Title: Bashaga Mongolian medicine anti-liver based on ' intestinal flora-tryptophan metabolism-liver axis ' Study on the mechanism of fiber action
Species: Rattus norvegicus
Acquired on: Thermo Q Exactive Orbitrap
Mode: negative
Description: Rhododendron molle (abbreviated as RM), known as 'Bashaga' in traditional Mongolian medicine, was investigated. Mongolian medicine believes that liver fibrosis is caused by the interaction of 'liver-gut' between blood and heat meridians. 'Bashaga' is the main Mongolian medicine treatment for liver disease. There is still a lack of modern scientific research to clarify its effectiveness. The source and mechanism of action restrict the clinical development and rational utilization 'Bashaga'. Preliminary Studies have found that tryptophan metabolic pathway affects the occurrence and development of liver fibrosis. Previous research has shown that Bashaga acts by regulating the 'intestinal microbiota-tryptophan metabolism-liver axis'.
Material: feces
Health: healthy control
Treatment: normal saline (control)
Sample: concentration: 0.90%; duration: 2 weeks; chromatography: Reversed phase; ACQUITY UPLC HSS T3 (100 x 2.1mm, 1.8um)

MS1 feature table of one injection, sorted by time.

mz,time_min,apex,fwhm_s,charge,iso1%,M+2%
322.8869,0.20,2.2e4,43,-,-,-
160.8669,0.30,2.5e4,48,-,-,-
148.9380,0.30,2.3e4,22,-,-,-
229.8870,0.34,3.4e4,20,-,-,-
196.9133,0.34,1.9e4,37,-,-,-
453.7862,0.34,1.9e4,46,-,-,-
182.9186,0.41,5.2e4,56,-,-,-
197.9058,0.41,3.8e4,48,-,-,-
376.7931,0.52,4.3e4,37,-,-,-
200.8506,0.52,2.6e4,6,-,-,-
351.8329,0.52,2.3e4,17,-,-,-
168.9307,0.52,2.0e4,13,-,-,-
364.7829,0.52,1.9e4,24,-,-,-
147.9388,0.52,1.6e4,43,-,-,-
226.9088,0.56,8.6e4,56,-,-,-
393.7955,0.56,7.5e4,46,-,-,-
203.7985,0.56,2.4e4,17,-,-,-
206.8394,0.56,2.4e4,20,-,-,-
113.0231,0.56,1.8e4,30,-,-,-
101.9324,0.56,1.6e4,26,-,-,-
298.7337,0.56,1.6e4,15,-,-,-
159.9182,0.56,1.6e4,22,-,-,-
346.8433,0.59,4.4e4,52,-,-,-
220.8726,0.59,2.5e4,24,-,-,-
323.7535,0.59,2.4e4,28,-,-,-
292.8790,0.59,2.3e4,30,-,-,-
182.8959,0.59,2.0e4,37,-,-,-
199.8861,0.59,2.0e4,22,-,-,-
216.8802,0.63,8.7e4,52,-,-,-
244.8966,0.63,7.4e4,54,-,-,-
135.9454,0.63,2.5e4,33,-,-,-
279.8611,0.63,2.3e4,41,-,-,-
296.8099,0.63,2.0e4,17,-,-,-
145.8611,0.63,1.8e4,33,-,-,-
374.7839,0.63,1.6e4,22,-,-,-
136.9087,0.67,4.4e4,62,-,-,-
375.8433,0.67,1.9e4,35,-,-,-
341.8482,0.67,1.7e4,28,-,-,-
124.8901,0.70,1.8e5,17,-,-,-
159.8859,0.70,2.1e4,22,-,-,-
